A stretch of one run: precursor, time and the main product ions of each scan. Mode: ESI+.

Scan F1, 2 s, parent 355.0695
73.0464	7
91.0567	100
114.0725	6
122.9762	3
174.9910	3
182.8394	3
268.9775	33
276.9247	3
285.0081	79
286.9872	22
303.0188	44
304.9983	6
339.0328	3
355.0683	74

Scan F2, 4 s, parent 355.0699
65.0182	3
73.0462	8
91.0568	100
114.0726	7
130.8763	3
133.9046	4
185.0236	6
268.9779	34
283.7156	3
285.0086	74
286.9880	29
303.0190	55
304.9966	5
355.0682	84

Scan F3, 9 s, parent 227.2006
53.9550	2
67.9185	2
72.0645	2
100.1116	8
122.0746	2
136.8395	2
142.0497	2
199.0749	3
199.1109	3
209.1638	8
227.1992	100

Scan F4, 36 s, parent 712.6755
80.9474	55
82.9443	24
196.8637	25
198.8611	60
200.8574	25
244.8699	23
254.8222	29
256.8198	100
258.8167	78
260.8151	17
302.8281	65
304.8256	44
360.7885	15
362.7842	23

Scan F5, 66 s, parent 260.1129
152.0702	7
154.0856	4
160.0959	6
161.0913	2
180.0643	3
182.0808	6
186.0754	4
200.0913	5
210.0757	3
212.0907	4
214.1066	27
224.0908	6
242.1000	5
260.1093	100

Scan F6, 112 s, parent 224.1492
97.0515	20
150.0543	13
164.0704	25
164.1063	31
178.0853	40
180.1018	30
192.0648	24
192.1010	21
196.0595	24
196.0966	31
206.0443	17
206.0789	100
206.1152	60
206.1528	24

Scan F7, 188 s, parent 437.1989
437.1883	100
437.2326	48

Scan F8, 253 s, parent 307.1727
185.1357	100
186.1390	8
307.1720	76

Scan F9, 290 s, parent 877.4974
877.4935	100

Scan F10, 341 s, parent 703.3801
89.0591	3
133.0859	2
143.0695	1
190.1220	43
191.1260	6
220.1325	16
221.1366	2
248.1274	29
249.1307	4
307.1648	4
533.2820	4
615.3614	27
616.3649	10
703.3782	100

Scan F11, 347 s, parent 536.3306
536.3287	100

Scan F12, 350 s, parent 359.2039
121.0642	1
229.1818	1
256.2053	1
341.1729	1
359.2008	100

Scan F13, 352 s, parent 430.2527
252.1584	1
290.1320	1
392.2781	5
393.2816	3
394.2848	1
430.2521	100

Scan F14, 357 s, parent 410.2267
129.0277	1
154.0857	1
164.1064	1
236.1636	1
310.1735	1
372.2516	1
410.2264	100

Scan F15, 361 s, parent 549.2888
117.0537	1
129.1014	1
135.8468	1
244.1034	1
261.1294	2
305.1535	1
421.2186	1
505.1985	2
517.1660	1
517.2016	2
531.1826	1
549.2869	100

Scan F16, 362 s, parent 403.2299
283.1316	4
297.1473	4
325.1418	5
329.1445	4
329.1700	4
331.2088	7
339.1578	4
343.1530	5
357.1683	6
359.3034	5
371.1490	3
385.1638	5
385.2015	4
403.2259	100

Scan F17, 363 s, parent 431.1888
121.0638	63
135.0800	46
163.0746	59
195.1005	43
273.2072	50
371.1489	50
372.1764	43
373.2198	93
399.1426	66
413.1582	43
413.2101	100
414.1912	61

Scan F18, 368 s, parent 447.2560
263.0785	1
281.0894	1
387.1507	1
401.1967	1
403.1735	1
429.1472	1
429.1890	1
447.2550	100

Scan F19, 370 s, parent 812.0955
96.0804	8
240.1149	6
258.1246	46
260.1231	10
302.0750	10
304.0717	9
354.1379	6
372.1476	100
374.1452	36
411.9805	6
556.0532	7
574.0266	13
592.0314	17
812.0902	19

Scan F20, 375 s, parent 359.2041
358.2427	1
358.2725	16
358.3265	1
359.2029	100
359.2719	7

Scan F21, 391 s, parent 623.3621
98.0957	7
117.0543	4
135.0798	5
161.0954	5
167.0692	4
168.1370	8
176.9660	6
209.1943	4
237.1113	4
335.3784	4
379.1406	4
457.4479	4
579.2321	7
623.3672	100

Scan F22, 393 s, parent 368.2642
63.0934	33
134.0520	33
174.0033	32
184.0987	35
262.1062	35
292.9284	32
294.1317	100
303.0311	45
304.1490	29
308.1478	38
336.1426	83
336.1810	36
364.2938	31
365.9889	33

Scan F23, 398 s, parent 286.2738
285.0686	1
286.0697	4
286.1281	2
286.2736	32
286.3087	100

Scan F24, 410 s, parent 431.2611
311.1637	1
325.1426	1
325.1802	1
339.1590	1
353.1751	1
367.1904	1
371.1861	1
385.2018	1
387.1772	1
399.1421	1
399.1803	1
413.1918	1
431.2595	100

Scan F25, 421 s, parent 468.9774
169.0126	5
174.0670	12
175.0747	5
186.0152	2
300.9709	1
324.0620	1
326.9504	1
342.0720	1
468.9763	100

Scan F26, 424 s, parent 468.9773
169.0126	5
174.0670	12
175.0747	5
186.0151	2
300.9715	1
324.0613	1
326.9503	1
342.0725	1
395.1566	1
452.2540	1
468.9764	100

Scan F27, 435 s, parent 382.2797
59.9788	32
62.0822	29
93.0700	29
117.0546	32
139.1115	100
183.1376	83
215.9038	45
245.1745	32
290.1399	33
333.2252	37
346.2754	51
346.3106	41
347.8179	33
364.1948	45

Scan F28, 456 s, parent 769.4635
206.7588	3
211.0637	2
257.0133	2
481.8664	2
621.2918	3
688.0479	3
691.4261	9
692.4294	14
709.4410	30
710.4426	55
711.4279	4
751.4344	4
752.4526	9
769.4620	100

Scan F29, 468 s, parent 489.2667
95.0847	1
123.0796	1
135.0794	1
149.0954	1
161.0952	1
163.0744	1
189.0892	1
193.0847	1
203.1054	1
213.0906	1
361.1605	1
445.2159	1
457.1797	1
489.2648	100

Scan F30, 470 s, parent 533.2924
107.0852	1
109.0651	1
145.1008	1
165.0911	1
177.0904	1
185.1301	1
213.1266	1
221.1155	1
287.1669	1
355.1900	1
461.2694	2
489.2463	1
501.2050	2
533.2931	100

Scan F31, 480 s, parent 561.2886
95.0854	2
121.1011	1
135.0812	1
149.0962	1
189.0910	1
229.1430	1
257.1750	1
271.8484	1
273.1466	1
305.1559	2
343.1516	1
433.2161	1
543.2532	2
561.2889	100

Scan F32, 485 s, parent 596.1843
106.8648	13
109.1012	13
149.1412	13
161.1334	14
217.1950	13
235.2043	26
258.1265	15
259.0560	14
278.2473	14
309.2411	100
327.2505	24
374.1458	39
376.1446	19
587.3079	14

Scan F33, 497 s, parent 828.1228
184.0726	2
346.1847	7
373.2073	3
386.2163	5
412.2331	2
466.2780	13
536.3197	100
538.3353	33
572.3013	7
664.2296	5
700.2102	3

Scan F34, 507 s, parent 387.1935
175.0183	16
231.0780	9
245.1164	6
259.1657	6
260.1404	8
275.0667	11
287.1624	5
305.1728	10
327.1584	8
327.1939	6
331.1288	100
355.1516	6
355.1874	11
369.2026	11

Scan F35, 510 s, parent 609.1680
70.0470	4
112.0543	4
172.0076	4
184.0723	8
204.7582	6
217.1054	17
252.2755	4
257.1522	5
297.0698	100
395.3356	5
428.2477	4
484.7368	4
495.1966	41
504.5110	4

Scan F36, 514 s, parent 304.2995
71.0851	1
72.0803	1
85.1006	1
91.0537	10
134.0959	1
136.1115	38
137.1149	3
212.2366	10
213.2398	1
304.3006	100

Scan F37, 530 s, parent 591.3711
104.1069	2
109.0646	1
117.0542	2
133.0862	1
143.1065	2
182.8377	1
184.0739	1
231.1384	2
263.0657	1
272.9283	1
521.0027	1
542.3066	1
573.2474	1
591.3770	100

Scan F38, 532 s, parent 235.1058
111.0533	21
151.0387	55
152.0420	2
235.1058	100

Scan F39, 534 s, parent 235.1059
111.0531	17
151.0385	46
152.0417	1
235.1053	100

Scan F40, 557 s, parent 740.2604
59.0728	4
132.1012	3
190.1059	4
264.1417	3
320.1677	3
374.2156	3
400.2319	5
440.2625	4
574.3711	100
575.3734	23
576.3827	51
577.3909	6
578.3900	7
612.3472	5

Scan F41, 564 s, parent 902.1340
132.1013	11
190.1066	10
320.1691	9
360.1995	6
400.2316	14
494.3090	8
572.3555	100
573.3593	43
574.3699	91
575.3736	35
576.3821	17
610.3369	10
736.2438	6
738.2494	9

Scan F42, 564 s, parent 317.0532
121.0639	3
161.0960	1
172.0800	2
220.1233	2
223.1109	1
243.1364	1
243.1730	1
257.1516	2
257.1881	2
275.0063	1
285.1500	2
285.1828	3
299.1989	2
317.0532	100

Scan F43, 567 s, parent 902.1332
132.1013	9
190.1065	10
320.1688	9
400.2296	6
440.2613	4
494.3095	7
572.3555	98
573.3599	23
574.3702	100
575.3734	19
576.3808	21
610.3372	9
736.2399	5
738.2479	9

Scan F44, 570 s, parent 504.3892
104.1064	1
313.2734	1
341.2674	1
413.2872	1
445.2671	1
504.3908	100

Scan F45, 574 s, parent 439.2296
95.0848	50
109.1007	95
121.1000	48
123.1156	66
135.1158	44
145.1005	50
147.1156	52
173.0949	59
297.1831	46
355.2241	44
393.2756	44
421.2694	83
421.3152	100
431.9939	73

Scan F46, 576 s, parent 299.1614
83.0850	74
101.0957	60
143.0107	50
171.1174	51
199.0722	86
225.1279	67
225.1643	48
239.1427	100
239.1779	57
253.1574	55
257.1532	49
267.1733	58
271.1707	50
281.1541	50

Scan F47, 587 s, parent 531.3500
531.3486	100

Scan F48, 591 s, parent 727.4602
231.0829	1
727.4582	100

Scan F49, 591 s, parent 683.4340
683.4313	100
683.5782	3

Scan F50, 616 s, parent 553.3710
225.1090	28
226.1125	2
237.1454	5
239.1246	1
351.2494	58
352.2528	11
553.3700	100

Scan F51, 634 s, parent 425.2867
425.2860	100

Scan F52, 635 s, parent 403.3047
81.0695	11
83.0852	11
95.0852	16
109.1008	15
121.1006	12
123.1161	20
135.1167	13
145.1012	11
151.1111	20
245.1310	17
261.1265	12
263.1432	16
385.2507	11
403.2993	100

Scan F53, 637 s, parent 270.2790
158.1531	2
270.2778	100

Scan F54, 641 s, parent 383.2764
382.1204	3
383.1281	42
383.2751	100

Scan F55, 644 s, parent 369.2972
368.4239	21
369.2961	100
369.4263	8

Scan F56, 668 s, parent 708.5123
101.0587	4
105.9357	4
132.0441	3
227.2000	14
236.1478	5
281.1132	3
439.2005	7
446.3464	9
465.2005	3
472.3602	9
495.2643	100
498.3740	8
551.3257	97
607.3876	32

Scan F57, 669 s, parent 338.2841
337.0636	9
338.0101	5
338.0714	100
338.1565	5
338.2832	63
338.3351	3

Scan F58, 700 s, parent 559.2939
559.2922	100

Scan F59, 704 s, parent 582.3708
327.0757	4
397.1549	20
467.2328	65
537.3107	100

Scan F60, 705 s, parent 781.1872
55.0836	5
63.9111	5
65.0360	6
212.8936	6
217.0723	6
221.0416	6
265.3029	6
266.7989	6
320.9649	5
419.0215	6
487.3789	6
532.0055	6
664.2589	6
781.1843	100

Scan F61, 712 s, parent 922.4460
104.1067	5
132.1012	12
192.1218	5
232.1539	5
458.3441	4
486.3771	12
502.3164	4
584.4150	7
624.4417	8
664.4733	5
758.5524	100
760.5681	24
794.5120	5
922.4358	7

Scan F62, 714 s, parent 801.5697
50.8960	2
55.9156	2
60.9478	2
122.8532	2
172.9838	2
184.0723	10
238.0803	3
250.2848	3
312.8285	2
369.9853	2
416.2247	2
432.8950	2
723.3576	2
801.5670	100

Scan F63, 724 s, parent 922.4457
104.1060	3
132.1014	12
192.1220	5
232.1528	4
319.2206	3
486.3785	10
584.4106	6
624.4430	7
664.4675	4
758.5529	100
758.6688	3
760.5669	24
794.5107	5
922.4438	6

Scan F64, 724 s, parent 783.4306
270.9850	11
273.1793	9
329.0258	5
555.2187	100
555.3262	3
556.2213	20
783.4258	49

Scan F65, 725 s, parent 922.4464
104.1070	5
132.1012	14
192.1224	6
232.1553	4
362.1808	4
458.3472	5
486.3767	12
584.4150	7
624.4462	6
664.4692	5
758.5534	100
760.5687	23
794.5209	5
886.4587	4

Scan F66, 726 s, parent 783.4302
270.9849	11
273.1787	9
288.9960	3
329.0270	5
555.2184	100
556.2217	23
783.4258	47

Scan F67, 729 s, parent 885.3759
64.0229	6
106.0382	4
112.9384	4
309.2414	5
469.2749	82
493.2754	55
495.2893	19
583.2480	7
585.9030	5
623.6469	5
637.0942	5
648.1085	5
721.4828	100
723.4988	22

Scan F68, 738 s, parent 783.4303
270.9847	12
273.1790	9
288.9954	2
329.0261	7
555.2184	100
556.2219	22
783.4258	37

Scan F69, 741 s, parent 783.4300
270.9850	11
273.1789	11
288.9944	2
329.0268	5
555.2185	100
556.2217	23
783.4258	46

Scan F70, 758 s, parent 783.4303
270.9854	10
273.1792	10
288.9934	2
329.0276	4
453.2787	2
555.2185	100
783.4260	56

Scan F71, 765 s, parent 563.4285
293.1744	1
311.1450	11
312.1483	1
334.2338	1
335.2366	1
563.4270	100

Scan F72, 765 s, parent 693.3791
621.4239	11
643.3840	11
657.4000	100
657.4943	3
657.5394	3

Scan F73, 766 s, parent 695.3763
227.1993	5
228.2012	2
265.2203	2
607.4026	3
621.4225	9
623.4213	6
627.3503	3
643.3712	5
645.3798	15
657.3996	47
658.3925	2
659.3975	100
695.3756	12

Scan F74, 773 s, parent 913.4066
174.1322	5
271.8148	5
285.2405	9
469.2749	91
493.2702	13
497.3046	22
497.9307	5
521.3085	21
535.5746	5
703.1404	5
730.1451	5
749.5131	100
751.5287	20
858.2787	6

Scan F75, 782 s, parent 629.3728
629.3704	100
629.4998	3

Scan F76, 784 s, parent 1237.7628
99.9046	2
158.0504	3
240.8466	3
273.2770	2
275.2083	3
422.2879	4
471.8506	3
537.2968	4
564.5950	3
629.3701	52
630.3739	100
631.3763	55
647.3491	3
1179.3988	2

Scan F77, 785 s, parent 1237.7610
138.9093	2
220.1885	2
228.1567	2
420.3230	2
472.4480	2
612.7723	2
625.6231	2
629.3694	58
630.3728	100
631.3771	54
717.1318	2
745.4741	3
911.8209	2
1006.4347	2

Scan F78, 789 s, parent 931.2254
93.0822	1
107.0508	1
224.1429	1
404.8935	1
518.3152	1
588.9050	1
609.6411	1
698.4813	1
719.2921	1
815.5641	1
840.6475	1
923.0566	1
929.2243	3
931.2205	100

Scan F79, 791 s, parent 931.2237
53.0074	1
63.9331	1
69.9923	2
94.0276	1
112.1298	1
152.8382	1
158.0807	3
183.9290	1
368.3361	1
387.1205	1
448.7700	1
755.2128	2
931.2204	100

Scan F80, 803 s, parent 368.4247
367.0995	1
368.1064	11
368.3888	4
368.4236	100

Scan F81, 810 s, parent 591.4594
339.1770	15
340.1799	2
591.4580	100

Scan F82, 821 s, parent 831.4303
230.9943	2
270.9853	24
273.1788	11
288.9955	5
321.1785	12
329.0270	12
355.2223	2
555.2189	100
556.2225	18
603.2188	65
604.2211	14
831.4268	63

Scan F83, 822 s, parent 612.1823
91.0567	42
167.0546	27
239.0939	57
240.0946	16
241.0909	27
285.0082	21
299.0603	39
300.0609	17
301.0580	35
355.0683	62
356.0691	39
357.0663	100
375.0768	21
420.9910	20

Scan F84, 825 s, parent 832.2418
91.0568	24
149.0442	19
167.0548	55
225.0421	30
239.0940	73
240.0950	29
285.0082	22
299.0606	100
300.0612	54
344.9750	16
355.0684	81
356.0688	63
359.0269	46
360.0266	32

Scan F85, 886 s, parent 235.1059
111.0530	17
147.0795	3
151.0385	46
151.0745	3
175.0745	5
175.1117	4
179.1057	3
189.0909	4
189.1270	4
207.0527	3
207.1004	3
217.0844	3
217.1213	6
235.1046	100

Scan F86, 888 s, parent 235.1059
111.0530	17
115.0363	2
151.0383	47
161.0951	4
175.0745	3
175.1108	3
188.9593	2
189.0906	3
189.1269	4
207.0538	3
207.1007	3
217.0834	4
217.1217	7
235.1053	100

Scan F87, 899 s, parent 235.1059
111.0530	16
115.0365	3
119.0854	2
151.0382	48
161.0958	2
175.0750	4
175.1119	4
189.0911	4
189.1276	4
193.1227	3
207.0546	4
217.0863	3
217.1217	5
235.1066	100

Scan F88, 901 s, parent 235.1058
111.0531	17
147.1158	2
151.0385	48
161.0954	2
175.0745	4
175.1112	3
179.1065	2
189.0901	3
189.1266	3
207.1007	2
207.1373	2
217.0857	3
217.1205	4
235.1053	100

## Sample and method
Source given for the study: environmental samples
Instrument: LTQ Orbitrap Elite
Sample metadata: site: Border Field; material: seawater or river water; latitude and longitude as deposited: 32.54 N, 117.13 W; extract: PPL solid-phase extraction; setting: surf zone; method: LC-MS/MS positive mode, LTQ Orbitrap Elite
Data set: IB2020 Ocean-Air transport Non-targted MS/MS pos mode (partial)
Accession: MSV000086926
